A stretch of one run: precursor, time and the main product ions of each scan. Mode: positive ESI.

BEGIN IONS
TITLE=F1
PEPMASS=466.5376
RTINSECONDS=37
99.034 25
105.032 195
106.035 22
173.102 17
201.123 17
214.187 20
215.027 20
222.943 18
223.109 20
242.283 60
269.240 17
269.302 20
270.314 56
275.123 20
287.154 19
299.101 19
319.170 17
325.151 92
326.159 30
337.056 18
342.227 18
466.535 999
END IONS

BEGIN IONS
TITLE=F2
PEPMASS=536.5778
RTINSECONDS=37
103.075 16
105.030 21
109.104 32
111.119 18
143.112 21
145.097 17
215.023 18
219.052 20
225.095 20
239.236 68
243.197 17
247.099 19
270.293 21
270.315 48
281.141 27
298.346 47
312.330 37
327.120 16
336.184 18
367.233 16
368.882 19
419.148 18
534.561 30
536.575 999
END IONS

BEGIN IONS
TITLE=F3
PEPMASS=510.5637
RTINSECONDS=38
89.059 50
95.087 41
105.032 337
130.156 51
143.119 64
149.024 74
198.185 50
211.203 44
213.190 40
219.075 40
221.113 39
242.289 47
249.102 49
263.113 60
265.101 39
270.323 84
271.313 72
284.299 44
289.104 48
296.307 42
300.345 43
326.156 42
327.178 39
335.200 40
347.205 41
369.142 46
369.309 65
375.199 55
413.251 54
508.547 663
510.558 999
END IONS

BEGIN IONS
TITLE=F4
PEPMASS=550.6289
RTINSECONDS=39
89.062 34
105.030 132
111.082 37
130.018 34
133.093 38
209.059 38
221.123 55
225.000 39
241.152 37
243.194 74
298.339 84
301.098 37
337.093 46
384.300 37
391.281 36
451.125 34
479.295 49
548.613 63
550.628 999
END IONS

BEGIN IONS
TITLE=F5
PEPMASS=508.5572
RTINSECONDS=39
103.077 177
105.034 999
106.040 177
147.100 155
221.117 377
239.209 175
256.266 207
270.319 169
273.104 183
325.140 225
337.199 169
347.222 201
369.132 693
END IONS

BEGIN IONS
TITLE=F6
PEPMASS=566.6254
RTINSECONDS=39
143.118 77
149.023 61
165.006 43
214.207 44
265.922 64
269.196 43
274.050 43
298.346 67
299.338 60
312.319 84
405.229 42
466.491 55
564.608 736
566.624 999
END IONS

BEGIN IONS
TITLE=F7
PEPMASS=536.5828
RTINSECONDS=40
95.075 22
105.034 36
239.235 45
243.205 20
267.268 22
270.317 46
271.164 21
284.291 21
284.323 21
296.331 34
298.346 36
327.167 22
399.025 21
437.190 21
534.554 21
534.617 19
536.576 999
END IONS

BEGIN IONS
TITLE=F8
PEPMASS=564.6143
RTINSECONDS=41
91.057 43
99.082 39
105.032 64
149.022 67
170.071 54
263.130 70
267.267 74
296.338 46
298.346 67
305.063 39
312.323 141
319.195 38
562.578 64
564.612 999
END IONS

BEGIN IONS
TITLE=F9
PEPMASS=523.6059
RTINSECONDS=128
270.317 51
271.319 15
298.345 72
520.572 15
521.585 25
523.599 999
END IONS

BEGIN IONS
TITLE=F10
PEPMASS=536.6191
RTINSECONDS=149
133.089 372
137.132 339
212.918 343
239.239 999
267.270 635
284.336 563
363.250 330
END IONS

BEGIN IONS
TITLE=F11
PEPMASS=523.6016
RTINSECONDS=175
270.313 96
271.322 17
296.322 16
298.348 89
299.352 18
523.599 999
END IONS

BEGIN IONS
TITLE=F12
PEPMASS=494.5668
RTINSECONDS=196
259.084 26
270.316 47
494.566 999
END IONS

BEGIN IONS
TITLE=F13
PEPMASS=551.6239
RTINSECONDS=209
105.030 12
267.267 14
298.346 156
299.352 48
551.630 999
END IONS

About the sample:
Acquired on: maXis
Run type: blank
Study: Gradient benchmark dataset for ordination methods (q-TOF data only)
